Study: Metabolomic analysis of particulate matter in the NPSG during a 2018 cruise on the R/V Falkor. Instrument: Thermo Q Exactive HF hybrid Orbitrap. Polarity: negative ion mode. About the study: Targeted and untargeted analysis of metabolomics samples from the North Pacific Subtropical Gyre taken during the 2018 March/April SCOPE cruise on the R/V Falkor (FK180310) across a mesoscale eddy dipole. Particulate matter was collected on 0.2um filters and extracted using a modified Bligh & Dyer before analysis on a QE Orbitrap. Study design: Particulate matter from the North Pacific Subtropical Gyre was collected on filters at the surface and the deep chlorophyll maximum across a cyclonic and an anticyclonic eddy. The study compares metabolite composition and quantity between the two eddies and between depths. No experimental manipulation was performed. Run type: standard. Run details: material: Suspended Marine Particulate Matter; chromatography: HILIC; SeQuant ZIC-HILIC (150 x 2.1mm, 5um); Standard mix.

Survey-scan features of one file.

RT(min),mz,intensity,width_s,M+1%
11.25,133.051,3.3e5,8,-
11.25,186.078,3.3e5,4,-
11.25,110.035,3.2e5,7,-
11.25,95.024,2.8e5,25,-
11.25,61.027,2.7e5,13,-
11.25,111.055,2.7e5,9,-
11.25,124.051,2.6e5,10,-
11.25,162.066,2.4e5,14,-
11.25,108.019,2.2e5,12,-
11.25,149.046,2.1e5,18,-
11.25,93.008,2.1e5,12,-
11.25,189.077,2.0e5,14,-
11.25,138.066,2.0e5,16,-
11.25,90.009,2.0e5,12,-
11.25,187.061,2.0e5,18,-
11.25,198.078,1.8e5,17,-
11.25,172.062,1.8e5,6,-
11.25,173.082,1.7e5,14,-
11.25,146.071,1.7e5,10,-
11.25,121.040,1.3e5,25,-
11.27,311.897,1.5e5,17,-
11.28,157.000,1.9e5,74,-
11.28,60.973,1.4e5,8,-
11.28,83.993,9.4e4,10,-
11.30,99.044,1.5e5,52,-
11.30,134.046,1.0e5,7,-
11.31,68.013,4.6e5,13,-
11.31,65.997,2.1e5,28,-
11.33,60.957,2.1e5,18,-
11.33,227.333,1.8e5,14,-
11.33,312.897,7.7e4,7,-
11.34,414.541,1.1e5,20,-
11.36,135.982,3.0e5,248,-
11.36,189.040,1.5e5,61,-
11.36,256.947,1.1e5,15,-
11.37,96.969,5.2e5,14,-
11.37,245.087,3.4e5,14,-
11.37,78.958,1.5e5,16,-
11.37,157.015,1.3e5,38,-
11.37,343.064,1.2e5,13,-
11.37,134.986,1.0e5,5,-
11.37,263.098,1.0e5,6,-
11.37,220.938,9.4e4,9,-
11.39,383.044,2.3e5,15,-
11.40,60.967,5.3e5,7,-
11.40,214.048,1.5e5,14,-
11.40,158.963,1.3e5,18,-
11.42,78.918,1.5e5,21,-
11.42,80.916,1.5e5,103,-
11.42,146.071,1.3e5,12,-
11.42,177.040,1.2e5,4,-
11.42,185.082,1.1e5,14,-
11.42,201.077,7.5e4,15,-
11.43,228.036,1.7e5,11,-
11.43,391.021,1.3e5,8,-
11.43,198.955,1.0e5,10,-
11.43,187.061,7.7e4,11,-
11.45,206.952,4.1e5,221,-
11.45,61.017,4.1e5,7,-
11.45,83.993,1.6e5,4,-
11.46,144.066,1.3e5,12,-
11.48,351.041,5.4e5,14,-
11.48,227.329,1.6e5,6,-
11.48,60.974,1.5e5,23,-
11.49,114.973,9.4e4,11,-
11.49,144.056,9.3e4,13,-
11.51,147.067,2.1e5,6,-
11.51,108.056,1.4e5,7,-
11.51,177.077,1.0e5,14,-
11.52,129.091,1.1e5,26,-
11.52,230.954,6.3e4,5,-
11.54,174.088,4.9e5,11,-
11.54,244.016,2.4e5,13,-
11.54,61.009,1.7e5,46,-
11.54,227.333,1.6e5,25,-
11.54,254.698,1.6e5,17,-
11.54,173.082,8.9e4,12,-
11.55,60.870,4.9e5,5,-
11.55,61.036,2.5e5,31,-
11.55,191.056,2.3e5,56,-
11.55,249.970,1.3e5,92,-
11.57,188.023,2.0e5,9,-
11.57,215.092,1.0e5,7,-
11.57,134.987,1.0e5,20,-
11.57,246.014,9.7e4,8,-
11.58,161.045,4.4e5,72,-
11.58,61.027,2.5e5,18,-
11.58,99.044,1.2e5,40,-
11.58,134.984,1.2e5,10,-
11.58,168.027,8.2e4,5,-
11.61,60.974,1.8e5,40,-
11.61,187.026,1.5e5,8,-
11.61,61.010,1.3e5,7,-
11.61,213.073,1.1e5,37,-
11.61,166.017,9.5e4,9,-
11.64,134.046,5.8e5,16,-
11.66,92.959,8.6e4,11,-
11.67,194.996,2.5e5,10,-
11.67,150.958,1.9e5,49,-
11.69,149.962,1.8e5,121,-
11.70,87.044,2.3e5,94,-
11.70,192.976,1.1e5,13,-
11.70,339.025,8.2e4,8,-
11.70,177.077,8.1e4,10,-
11.72,110.035,2.0e5,6,-
11.72,352.146,1.8e5,11,-
11.72,143.070,1.2e5,9,-
11.73,65.013,3.3e5,3,-
11.73,136.051,3.0e5,4,-
11.73,61.027,2.8e5,10,-
11.73,133.051,2.3e5,5,-
11.73,375.119,1.6e5,13,-
11.73,158.963,1.1e5,11,-
11.73,125.035,1.1e5,6,-
11.73,277.130,9.4e4,19,-
11.73,149.046,8.3e4,11,-
11.75,75.008,1.4e5,23,-
11.75,196.025,1.3e5,27,-
11.75,115.039,1.0e5,14,-
11.75,311.898,9.7e4,10,-
11.75,114.973,9.0e4,4,-
11.75,111.019,7.5e4,6,-
11.76,61.017,5.0e5,8,-
11.76,171.138,8.1e4,8,-
11.78,339.904,4.1e5,192,-
11.78,60.974,1.2e5,4,-
11.78,156.942,9.2e4,14,-
11.79,61.028,1.5e5,4,-
11.81,135.944,3.8e5,187,-
11.82,174.940,2.1e5,122,-
11.82,215.092,9.6e4,10,-
11.82,353.060,7.3e4,8,-
11.84,227.329,1.8e5,36,-
11.84,78.918,1.4e5,28,-
11.87,60.869,5.2e5,5,-
11.87,61.036,2.1e5,19,-
11.87,143.107,2.0e5,14,-
11.88,172.009,4.3e5,9,-
11.88,230.001,1.4e5,8,-
11.88,103.039,1.2e5,38,-
11.88,311.398,1.0e5,12,-
11.90,129.091,1.1e5,18,-
11.93,60.957,3.1e5,12,-
11.93,74.024,1.9e5,59,-
11.93,88.039,1.5e5,13,-
11.93,127.039,1.1e5,50,-
11.96,403.556,1.3e5,17,-
11.96,196.025,9.6e4,9,-
11.96,187.062,9.0e4,4,-
11.97,112.039,2.6e5,12,-
11.97,61.010,1.5e5,24,-
11.97,214.020,1.4e5,10,-
11.99,98.024,2.8e5,17,-
11.99,193.973,2.3e5,181,-
11.99,267.048,1.3e5,8,-
12.00,174.040,4.7e5,11,-
12.00,60.869,4.6e5,16,-
12.00,158.963,1.2e5,11,-
12.00,198.955,1.1e5,38,-
12.02,97.040,1.7e5,31,-
12.02,135.055,8.2e4,5,-
12.05,76.997,1.3e5,116,-
12.05,108.056,9.0e4,10,-
12.06,130.040,6.4e5,4,-
12.06,105.045,6.2e5,9,-
12.06,120.056,5.7e5,19,-
12.06,157.051,4.4e5,12,-
12.06,118.040,4.1e5,10,-
12.06,122.024,4.1e5,12,-
12.06,171.067,3.8e5,11,-
12.06,175.062,3.0e5,6,-
12.06,90.009,3.0e5,8,-
12.06,198.078,1.8e5,31,-
12.06,189.078,1.7e5,22,-
12.06,160.051,1.7e5,18,-
12.06,119.024,1.6e5,13,-
12.06,185.082,1.6e5,23,-
12.06,210.078,1.3e5,16,-
12.06,158.046,1.2e5,10,-
12.06,207.953,9.4e4,10,-
12.08,177.040,1.5e5,54,-
12.08,84.008,1.5e5,71,-
12.09,227.331,1.8e5,50,-
12.09,208.949,1.6e5,32,-
12.09,311.897,1.2e5,20,-
12.09,165.018,1.2e5,29,-
12.11,65.013,5.3e5,6,-
12.11,149.046,1.7e5,32,-
12.11,114.019,1.5e5,35,-
12.11,114.973,8.8e4,12,-
12.11,135.030,7.8e4,13,-
12.12,221.972,6.1e5,14,-
12.12,205.994,1.7e5,11,-
12.14,256.947,1.1e5,12,-
12.14,143.070,9.9e4,12,-
12.15,148.051,4.7e5,11,-
12.15,66.009,2.8e5,10,-
12.15,296.038,1.9e5,16,-
12.15,187.062,1.9e5,17,-
12.15,100.039,1.1e5,16,-
12.17,215.092,1.1e5,14,-
12.20,158.963,1.4e5,14,-
12.20,99.008,8.3e4,11,-
12.21,137.940,1.8e5,62,-
12.21,60.977,1.5e5,30,-
12.23,77.053,1.4e5,7,-
12.23,133.040,1.3e5,13,-
12.23,137.035,1.1e5,13,-
12.23,158.007,7.9e4,7,-
12.24,213.073,1.1e5,9,-
12.24,161.082,1.1e5,12,-
12.26,73.028,4.0e5,23,-
12.26,207.953,1.5e5,48,-
12.26,76.997,1.4e5,9,-
12.26,256.923,8.9e4,5,-
12.26,310.898,8.0e4,11,-
12.27,61.002,2.3e5,6,-
12.27,146.035,1.2e5,5,-
12.27,94.029,9.7e4,8,-
12.29,171.015,1.5e5,13,-
12.29,171.006,1.3e5,17,-
12.30,85.028,1.5e5,58,-
12.30,202.073,1.3e5,13,-
12.30,89.023,7.3e4,11,-
12.32,173.008,1.2e5,30,-
12.33,201.078,1.5e5,5,-
12.33,172.062,1.2e5,17,-
12.33,190.073,1.0e5,15,-
12.33,157.015,9.4e4,6,-
12.33,192.976,9.0e4,11,-
12.33,214.080,6.5e4,6,-
12.35,123.055,2.7e5,41,-
12.35,124.051,2.4e5,21,-
12.35,239.016,9.3e4,8,-
12.35,146.024,6.9e4,11,-
12.36,68.013,6.2e5,5,-
12.36,214.070,6.1e5,676,-
12.36,92.024,5.5e5,7,-
12.36,65.013,5.5e5,5,-
12.36,122.035,5.4e5,5,-
12.36,136.051,4.5e5,13,-
12.36,82.029,4.0e5,5,-
12.36,134.035,3.9e5,12,-
12.36,66.009,3.7e5,7,-
12.36,159.067,3.6e5,8,-
12.36,107.024,3.5e5,5,-
12.36,82.040,3.2e5,20,-
12.36,118.040,3.2e5,12,-
12.36,171.067,3.0e5,8,-
12.36,108.019,2.6e5,12,-
12.36,65.997,2.6e5,32,-
12.36,95.024,2.4e5,11,-
12.36,147.067,2.3e5,22,-
12.36,121.040,2.1e5,30,-
12.36,137.035,1.7e5,8,-
12.36,99.019,1.7e5,21,-
12.36,177.077,1.7e5,26,-
12.36,173.082,1.6e5,10,-
12.36,111.019,1.6e5,26,-
12.36,312.398,1.3e5,7,-
12.36,146.071,1.2e5,8,-
12.36,75.008,1.1e5,26,-
12.39,61.036,1.8e5,14,-
12.41,348.870,1.5e5,26,-
12.41,184.994,1.1e5,10,-
12.44,60.974,1.7e5,37,-
12.44,61.009,1.6e5,31,-
12.44,275.125,1.1e5,6,-
12.47,60.869,5.4e5,7,-
12.47,125.035,1.1e5,5,-
12.48,209.023,1.6e5,9,-
12.50,198.955,9.2e4,11,-
12.51,136.978,2.0e5,11,-
12.51,100.039,7.9e4,16,-
12.51,117.091,7.2e4,7,-
12.53,300.924,9.1e4,8,-
12.54,135.970,1.1e5,6,-
12.56,311.398,1.5e5,33,-
12.56,157.015,1.1e5,24,-
12.56,127.039,9.7e4,17,-
12.57,130.040,5.7e5,5,-
12.57,172.976,2.3e5,32,-
12.57,93.008,2.2e5,6,-
12.57,177.077,1.5e5,21,-
12.57,117.003,9.4e4,11,-
12.59,105.045,5.9e5,5,-
12.59,121.040,1.7e5,6,-
12.59,243.124,9.3e4,8,-
12.60,121.051,6.1e5,5,-
12.60,118.040,4.9e5,7,-
12.60,60.869,3.8e5,9,-
12.60,150.066,3.6e5,8,-
12.60,186.078,3.3e5,14,-
12.60,189.077,2.1e5,4,-
12.60,198.078,2.0e5,13,-
12.60,161.046,1.5e5,14,-
12.60,133.040,1.5e5,12,-
12.60,160.051,1.5e5,7,-
12.60,114.972,1.1e5,12,-
12.62,61.027,2.6e5,61,-
12.62,129.091,8.3e4,11,-
12.63,76.969,3.8e5,86,-
12.63,310.898,1.2e5,5,-
12.63,194.969,1.1e5,24,-
12.63,158.963,1.0e5,8,-
12.65,60.869,4.7e5,14,-
12.66,94.963,9.0e4,8,-
12.68,60.967,6.1e5,8,-
12.68,134.986,1.0e5,7,-
12.69,61.017,5.5e5,7,-
12.69,220.178,7.0e4,8,-
12.71,131.035,5.2e5,6,-
12.71,171.067,4.0e5,10,-
12.71,157.051,3.9e5,9,-
12.71,147.067,3.2e5,5,-
12.71,144.056,2.3e5,7,-
12.71,61.036,1.7e5,15,-
12.71,96.056,1.4e5,9,-
12.71,84.008,1.2e5,28,-
12.71,202.073,1.0e5,13,-
12.72,410.564,1.7e5,20,-
12.72,230.954,1.1e5,13,-
12.72,117.003,7.1e4,8,-
12.74,163.062,3.1e5,14,-
12.74,108.019,2.3e5,9,-
12.74,111.055,1.9e5,13,-
12.74,149.046,1.9e5,20,-
12.74,121.040,1.4e5,10,-
12.74,93.008,1.3e5,13,-
12.75,119.024,1.0e5,12,-
12.75,201.077,8.8e4,6,-
12.77,61.001,5.5e5,6,-
12.77,66.009,2.9e5,8,-
12.77,137.035,1.5e5,10,-
12.77,312.897,1.3e5,8,-
12.77,134.046,9.0e4,6,-
12.78,82.029,3.8e5,10,-
12.78,65.997,2.9e5,7,-
12.78,97.039,1.4e5,15,-
12.78,114.019,1.2e5,15,-
12.78,125.035,1.2e5,9,-
12.78,129.091,1.1e5,19,-
12.78,221.439,8.1e4,8,-
12.80,115.003,5.6e5,10,-
12.80,198.955,9.7e4,13,-
12.81,311.897,1.5e5,29,-
12.81,254.698,1.5e5,27,-
12.81,94.963,6.8e4,11,-
12.83,165.019,2.2e5,14,-
12.83,61.009,1.7e5,14,-
12.83,192.976,8.9e4,28,-
12.84,60.870,3.9e5,7,-
12.84,99.044,1.1e5,40,-
12.86,283.264,2.2e5,18,-
12.86,60.974,1.2e5,12,-
12.87,213.073,1.0e5,7,-
12.87,421.548,8.7e4,5,-
12.87,107.933,7.1e4,7,-
12.89,185.082,9.6e4,9,-
12.90,157.122,2.2e5,20,-
12.90,61.037,1.1e5,8,-
12.92,312.897,1.1e5,12,-
12.93,134.986,9.5e4,19,-
12.95,157.015,8.6e4,11,-
12.98,68.013,5.1e5,5,-
12.98,92.024,4.2e5,5,-
12.98,65.997,3.0e5,7,-
12.98,61.027,2.7e5,40,-
12.98,66.009,1.9e5,7,-
12.98,108.019,1.9e5,7,-
12.98,97.040,1.5e5,6,-
12.98,310.898,1.1e5,12,-
12.98,191.056,6.5e4,5,-
12.99,60.957,2.2e5,13,-
12.99,78.918,9.5e4,7,-
13.03,121.040,1.1e5,6,-
13.04,259.022,4.0e5,20,-
13.04,61.036,2.6e5,70,-
13.04,105.935,2.4e5,58,-
13.04,254.698,2.0e5,34,-
13.04,137.940,1.6e5,26,-
13.04,89.023,1.3e5,17,-
13.04,215.092,8.3e4,13,-
13.06,60.979,1.5e5,42,-
13.06,403.556,1.1e5,7,-
13.07,61.017,6.0e5,8,-
13.07,172.994,1.0e5,10,-
13.07,135.970,1.0e5,20,-
13.10,134.986,9.9e4,11,-
13.11,149.994,7.5e4,11,-
13.14,61.010,1.5e5,8,-
13.14,174.974,6.3e4,8,-
13.19,114.019,1.7e5,29,-
13.21,227.332,1.9e5,24,-
13.21,103.039,8.9e4,13,-
13.21,134.046,7.3e4,7,-
13.22,99.044,8.9e4,15,-
13.24,125.899,1.6e5,24,-
13.24,403.556,1.2e5,16,-
13.27,115.039,1.4e5,14,-
